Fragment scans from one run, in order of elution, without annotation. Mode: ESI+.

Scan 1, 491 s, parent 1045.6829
strong (>30%): 957.5852 1045.6835
medium (5-30%): 207.0995 333.1995 335.2176 531.3346 603.3535 613.3645 615.3487 627.3789 631.3664 645.4030 755.4719 797.4872 811.4947 886.5622 917.5633 958.6085

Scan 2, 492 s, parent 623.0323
strong (>30%): 477.9891 540.0068 558.0172 623.0325
medium (5-30%): 125.9937 287.9461 289.9417 331.9510 351.9588 353.9552 393.9697 413.9763 415.9713 455.9868 457.9820 475.9941 541.0106
weak (<5%): 478.9819

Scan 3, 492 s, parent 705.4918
strong (>30%): 211.0600 223.1317 463.2666 487.2665 575.3574 617.4030 618.4043
medium (5-30%): 139.0374 207.1010 267.1188 295.1506 311.1454 351.1771 391.2430 445.2537 464.2694 488.2678 705.4933

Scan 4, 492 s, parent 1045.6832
strong (>30%): 957.5959 1045.6843
medium (5-30%): 701.4626 739.4762 741.4578 755.4750 773.4811 797.4815 867.5554 883.5860 885.5760 886.5750 899.5848 917.5631 918.5596 958.6030 959.5994 1043.6622

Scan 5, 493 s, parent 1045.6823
strong (>30%): 957.5947 1045.6816
medium (5-30%): 333.2017 571.3544 573.3392 587.3558 629.3676 715.4520 739.4805 755.4767 797.4827 867.5735 883.5775 885.5774 886.5845 901.5709 958.5988 1043.6689

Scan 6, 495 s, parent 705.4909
strong (>30%): 184.0767 207.1000 335.1470 435.2339 447.2341 487.2669 575.3538 577.3709
medium (5-30%): 295.1537 423.2432 448.2418 463.2637 504.3687 557.3385 559.3699 560.3564 576.3632 578.3816

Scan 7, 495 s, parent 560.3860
strong (>30%): 347.1389 403.2025 404.2042 459.2630
medium (5-30%): 291.0809 348.1485 460.2691 461.2684 515.3285
weak (<5%): 116.0768 219.1792 385.1885 405.1812 405.2217 516.3463

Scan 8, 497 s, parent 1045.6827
strong (>30%): 957.5887 1043.6719 1045.6844
medium (5-30%): 277.2166 333.2015 429.2171 587.3555 643.3712 657.4009 717.4534 755.4700 795.4736 883.5776 884.5538 885.5587 955.5952 958.5902 959.5931

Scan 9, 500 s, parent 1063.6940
strong (>30%): 1063.6967
medium (5-30%): 221.1190 277.1380 333.2054 405.2247 429.2303 589.3334 603.3611 713.4576 717.4565 729.4490 731.4641 743.4802 903.5816 904.5836 918.5919 1029.6910 1061.6803

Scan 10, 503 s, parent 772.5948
strong (>30%): 184.0742
medium (5-30%): 131.0874 185.0768 245.2243 247.2414 257.2245 274.2535 275.2399 280.2642 282.2823 292.2630 300.2879 310.2739 382.4434 574.5167 575.5180
weak (<5%): 301.2880 413.2624

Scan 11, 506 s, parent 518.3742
strong (>30%): 361.1917 417.2537
medium (5-30%): 249.0678 305.1290 362.1954 418.2575 473.3170
weak (<5%): 306.1318 363.1971 474.3195

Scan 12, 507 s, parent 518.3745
strong (>30%): 361.1909 417.2540
medium (5-30%): 249.0647 305.1293 362.1962 418.2600 473.3157
weak (<5%): 306.1280 474.3168

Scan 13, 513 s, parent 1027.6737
strong (>30%): 303.2325 629.3710 769.4765 939.5834 1027.6653
medium (5-30%): 265.1384 361.2368 407.2410 475.2621 517.2788 536.6169 537.6127 669.3969 755.4737 901.5576 940.5758 941.5930 943.6096

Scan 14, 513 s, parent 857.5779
strong (>30%): 335.2180 545.3451 617.3694 681.3900 751.4761 769.4862 770.4940 857.5754
medium (5-30%): 265.1422 411.3617 457.2574 505.2755 587.3614 600.3711 618.3727 629.3694 657.4050 752.4813

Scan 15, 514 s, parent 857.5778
strong (>30%): 457.2577 527.3348 545.3500 617.3659 641.3638 729.4623 751.4825 769.4853 770.4962
medium (5-30%): 181.0468 195.0989 240.0584 293.1454 309.1291 377.2281 393.2255 465.2416 857.5759

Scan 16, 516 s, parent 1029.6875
strong (>30%): 853.5073 854.5100 941.5970 942.6054 1029.6884
medium (5-30%): 317.2071 333.2018 335.2192 587.3605 669.4042 739.4703 755.4761 757.4861 795.5087 811.5644 907.5941 923.5942 943.6002

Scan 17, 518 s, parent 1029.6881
strong (>30%): 853.5093 941.6010 942.6047 1029.6893
medium (5-30%): 333.2037 335.2169 571.3596 629.3660 669.3943 739.4780 755.4791 769.4896 781.4824 811.5714 854.5120 907.5868 923.5847 943.6064

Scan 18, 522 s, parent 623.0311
strong (>30%): 477.9887 540.0059 558.0157 623.0320
medium (5-30%): 287.9467 289.9407 331.9525 351.9576 353.9549 373.9615 393.9702 395.9643 413.9761 415.9715 455.9870 457.9812 475.9936 541.0092

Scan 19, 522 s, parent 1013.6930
strong (>30%): 925.6052 926.6019 1013.6942
medium (5-30%): 335.2162 701.4550 741.4861 765.4937 781.4889 797.4744 813.5158 835.5797 837.5157 851.5686 853.5832 867.5764 885.5789 907.5920 927.6129

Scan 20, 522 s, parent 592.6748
strong (>30%): 592.6732
medium (5-30%): 590.6593
weak (<5%): 109.1005 123.1071 188.1507 205.1206 230.1252 271.2368 282.2735 284.3333 296.3437 310.3021 340.3842 383.2436 385.3809 491.3821 535.2994 576.6087

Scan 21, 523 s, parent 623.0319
strong (>30%): 477.9879 540.0060 558.0163 623.0312
medium (5-30%): 287.9468 289.9446 290.9268 329.9583 331.9536 351.9584 353.9533 393.9698 413.9762 415.9721 455.9847 457.9818 475.9917 541.0091

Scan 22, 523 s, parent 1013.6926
strong (>30%): 925.6055 926.6030 1013.6937
medium (5-30%): 335.2160 517.3442 629.3658 685.4645 701.4561 702.4619 739.4700 741.4895 755.5059 781.4948 837.5199 853.5917 867.5901 907.5939 927.6164

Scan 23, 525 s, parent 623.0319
strong (>30%): 477.9884 540.0057 558.0173 623.0328
medium (5-30%): 289.9441 331.9534 351.9584 353.9558 393.9704 395.9674 413.9753 415.9709 455.9857 457.9838 475.9933 541.0070 559.0194
weak (<5%): 287.9482

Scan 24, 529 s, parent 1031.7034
strong (>30%): 943.6148 944.6146 1031.6987
medium (5-30%): 333.2042 335.2191 377.2329 405.2227 433.2233 445.2530 605.3589 617.3617 629.3640 643.3773 699.4481 783.5056 813.4769 871.5794 945.6207

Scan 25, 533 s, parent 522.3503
strong (>30%): 109.1074 135.0828 175.1098 217.1183 239.2378 256.2687 267.2740 268.3026 296.3297 520.5875
medium (5-30%): 161.0945 175.1455 201.1609 239.1149 267.2054 270.3281 354.4081 520.5275

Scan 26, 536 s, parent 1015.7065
strong (>30%): 797.4953 798.4848 869.6058 885.5711 925.5993 926.6057 927.6187 1013.6865 1015.7126
medium (5-30%): 349.1629 501.2840 629.3561 685.4166 701.4541 741.4832 782.4822 853.5717 855.6099

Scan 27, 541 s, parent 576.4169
strong (>30%): 307.1091 363.1711 419.2331
medium (5-30%): 251.0485 364.1744 420.2344 475.2981
weak (<5%): 252.0510 308.1101 320.2588 326.3781 365.1764 476.3038

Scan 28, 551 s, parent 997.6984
strong (>30%): 317.2089 335.2184 445.2550 627.3865 645.3963 669.3994 739.4797 757.4830 779.5038 797.5224 821.5178 822.5219 891.5966 909.6083 910.6152 997.6983
medium (5-30%): 181.0469 597.3741

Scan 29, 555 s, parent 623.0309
strong (>30%): 477.9890 540.0056 558.0170 623.0331
medium (5-30%): 289.9424 331.9519 351.9587 353.9568 393.9682 413.9757 415.9725 455.9865 457.9814 475.9924 541.0098 559.0223
weak (<5%): 287.9476 291.9402

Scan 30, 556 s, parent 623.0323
strong (>30%): 477.9890 540.0052 558.0159 623.0319
medium (5-30%): 331.9525 351.9582 393.9702 413.9765 415.9733 455.9857 457.9834 475.9921 541.0088
weak (<5%): 269.9361 287.9484 289.9452 333.9543 373.9664

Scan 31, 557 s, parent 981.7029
strong (>30%): 335.2191 669.4675 741.4938 876.6055 893.6135 894.6277 981.7054
medium (5-30%): 317.2066 615.3856 627.4321 723.4922 742.4915 764.5208 780.5984 782.5410 851.6024 875.6073 895.6205

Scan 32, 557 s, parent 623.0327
strong (>30%): 477.9883 540.0048 558.0151 623.0320
medium (5-30%): 289.9415 331.9515 351.9598 393.9692 413.9756 415.9726 455.9876 457.9836 475.9941 478.9904 541.0078
weak (<5%): 311.9466 333.9464 559.0206

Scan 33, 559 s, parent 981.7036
strong (>30%): 701.4534 724.4873 741.4932 765.4947 766.4899 781.5235 835.5830 853.5873 854.5809 893.6161 894.6211 981.6995
medium (5-30%): 335.2208 669.4672 702.4700 723.4802 753.4811 836.5688

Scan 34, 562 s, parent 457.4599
strong (>30%): 300.3242
medium (5-30%): 95.0889 96.0938 109.1022 110.1069 123.1201 124.1190 137.1303 157.0963 282.3209 283.2532 301.3290 319.3297 340.3907 355.4039 454.5224 455.3794
weak (<5%): 178.1274

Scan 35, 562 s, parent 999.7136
strong (>30%): 335.2178 823.5458 893.6095 911.6272 912.6323 999.7096
medium (5-30%): 445.2638 487.2628 627.3839 628.3893 669.3940 727.5040 739.4700 740.4750 757.4733 824.5312 894.6102 913.6263

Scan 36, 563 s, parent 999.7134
strong (>30%): 335.2175 445.2475 489.2876 781.4963 823.5341 893.6147 911.6257 912.6299 999.7128
medium (5-30%): 195.0606 265.1390 317.2113 353.1503 505.2729 739.4778 763.4811 782.4927 824.5361

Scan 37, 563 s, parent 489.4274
strong (>30%): 489.4259
medium (5-30%): 487.4121
weak (<5%): 109.1033 150.1397 296.2853 313.8019 351.1793 471.4424 486.3683

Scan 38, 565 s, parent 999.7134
strong (>30%): 629.3647 669.3945 739.4743 757.4866 781.4869 911.6248 912.6281 999.7164
medium (5-30%): 335.2177 445.2554 557.3440 605.3638 645.4019 699.4411 782.4898 783.5002 869.5675 893.6151

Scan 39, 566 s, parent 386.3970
strong (>30%): 282.3134 284.3308 300.3249
medium (5-30%): 283.3175 285.3334 301.3286 338.3731 368.3868
weak (<5%): 212.2409 226.2516 286.3304 296.3257 369.4082 386.3977

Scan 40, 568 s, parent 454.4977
strong (>30%): 300.3245
medium (5-30%): 301.3269 452.5135
weak (<5%): 228.2720 279.1609 282.3102 302.3390

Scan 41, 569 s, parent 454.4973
strong (>30%): 300.3254
medium (5-30%): 282.3161 283.3191 301.3274 452.5182
weak (<5%): 216.2329 302.3308 328.3482

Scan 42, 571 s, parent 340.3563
strong (>30%): 340.3560
medium (5-30%): 322.3445
weak (<5%): 95.0915 97.1073 98.0998 111.1206 140.1398 182.1941 186.1872 242.2487 296.3235 308.3235 323.3493 324.3506

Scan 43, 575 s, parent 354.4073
strong (>30%): 354.4073
weak (<5%): 336.3634

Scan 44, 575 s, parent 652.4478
strong (>30%): 439.2000 495.2642 551.3278
medium (5-30%): 383.1319 440.2132 496.2678 497.2710 552.3364 607.3947 608.3906 649.4694 650.6768
weak (<5%): 147.1194 201.1207 209.1921 264.2684 327.0768 460.3066

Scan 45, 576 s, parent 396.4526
strong (>30%): 396.4562
medium (5-30%): 272.2932 340.3918
weak (<5%): 109.0647 109.0933 119.0908 129.0723 145.1066 147.1161 175.1434 228.2636 240.2687 310.3448 310.9352 341.3896 354.3665 380.4163 394.2109

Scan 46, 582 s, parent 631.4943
strong (>30%): 474.3120 530.3740 586.4363
medium (5-30%): 362.1807 418.2487 475.3160 531.3788 532.3731 587.4379
weak (<5%): 375.2507 419.2584 420.2549 476.3071 588.4455 629.4860

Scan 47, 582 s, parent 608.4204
strong (>30%): 608.4185
medium (5-30%): 606.6522
weak (<5%): 109.1042 154.1257 165.1312 250.2553 282.3151 287.1491 292.2295 299.3232 310.3100 452.4011 467.4278 565.0007 590.6179 598.7402 605.6476 606.5898

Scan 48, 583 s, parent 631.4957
strong (>30%): 474.3120 530.3741
medium (5-30%): 362.1878 418.2493 419.2491 475.3157 476.3222 531.3780 586.4376 587.4402
weak (<5%): 532.3814 588.4466

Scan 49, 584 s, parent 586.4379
strong (>30%): 418.2497 474.3107
medium (5-30%): 306.1247 362.1889 363.1910 419.2507 475.3137 476.3102 530.3746 531.3748 558.0221 586.4367
weak (<5%): 109.1023 324.2107 418.1962 532.3767 532.4052 550.5646

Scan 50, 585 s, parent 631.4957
strong (>30%): 418.2520 474.3156 475.3087 530.3737 586.4424
medium (5-30%): 232.9901 419.2520 476.3221 531.3786 532.3974 587.4518 588.4487
weak (<5%): 257.1035 326.3808 362.1851 380.2744 418.1283 566.9584

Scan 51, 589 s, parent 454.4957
strong (>30%): 300.3253
medium (5-30%): 301.3270 452.5198
weak (<5%): 282.3119 302.3346 328.3521

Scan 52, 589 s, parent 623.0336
strong (>30%): 477.9871 540.0045 623.0328
medium (5-30%): 125.9936 287.9450 289.9443 290.9297 331.9542 351.9616 393.9699 413.9746 415.9726 455.9903 475.9901 478.9886 541.0151 558.0156 620.7093

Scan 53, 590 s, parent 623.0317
strong (>30%): 393.9697 477.9875 540.0048 623.0334
medium (5-30%): 289.9431 331.9525 351.9610 352.9390 353.9534 413.9789 415.9692 455.9865 457.9839 475.9900 478.9913 541.0054 558.0176 620.7017

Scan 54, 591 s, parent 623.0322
strong (>30%): 477.9850 540.0056 558.0151 623.0304
medium (5-30%): 287.9468 311.9492 329.9564 331.9489 351.9576 371.9691 393.9680 413.9779 415.9676 455.9899 475.9909 478.9863 541.0049 620.7005

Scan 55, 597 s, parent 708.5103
strong (>30%): 439.2014 495.2658 551.3286 552.3329 607.3947
medium (5-30%): 141.1030 440.2000 441.1992 447.2260 496.2652 497.2756 551.2255 608.3943 663.4574 664.4605 706.5414 706.6395 708.5136

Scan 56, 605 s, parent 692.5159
strong (>30%): 535.3322 536.3394 591.3962
medium (5-30%): 479.2760 537.3422 592.3962 593.3834 647.4562 648.4689 649.4545
weak (<5%): 139.1528 260.2184 349.1097 385.2229 468.2567 481.2516 535.2711 689.5283

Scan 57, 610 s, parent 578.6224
strong (>30%): 578.6216
medium (5-30%): 97.1064 153.1725 181.1585 213.1381 220.2050 221.1241 228.1318 282.2765 296.3238 300.3302 301.2301 324.3666 338.3836 352.4110 415.2585 575.3270 576.6421

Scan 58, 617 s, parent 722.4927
strong (>30%): 495.2647 551.3279 607.3908 685.4344
medium (5-30%): 439.2010 496.2678 552.3303 608.3911 663.4534 664.4571
weak (<5%): 440.2048 497.2734 553.3322 609.3987 665.4579 686.4383

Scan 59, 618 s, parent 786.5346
strong (>30%): 124.0890
medium (5-30%): 123.0937 125.0837 184.0724 495.2626 496.2669 551.3291 552.3297 607.3917 608.3917 663.4492 664.4516
weak (<5%): 439.2041 613.4764

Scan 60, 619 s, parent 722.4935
strong (>30%): 495.2659 551.3287 685.4357
medium (5-30%): 439.2039 496.2679 552.3302 607.3911 608.3929 663.4537 686.4391
weak (<5%): 553.3321 664.4579

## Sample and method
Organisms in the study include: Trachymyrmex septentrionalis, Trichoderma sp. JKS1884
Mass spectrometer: maXis
Run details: time: day 2; treatment: Trichoderma sp. JKS1884; material: fungus garden; extract: dichloromethane:methanol 2:1
Data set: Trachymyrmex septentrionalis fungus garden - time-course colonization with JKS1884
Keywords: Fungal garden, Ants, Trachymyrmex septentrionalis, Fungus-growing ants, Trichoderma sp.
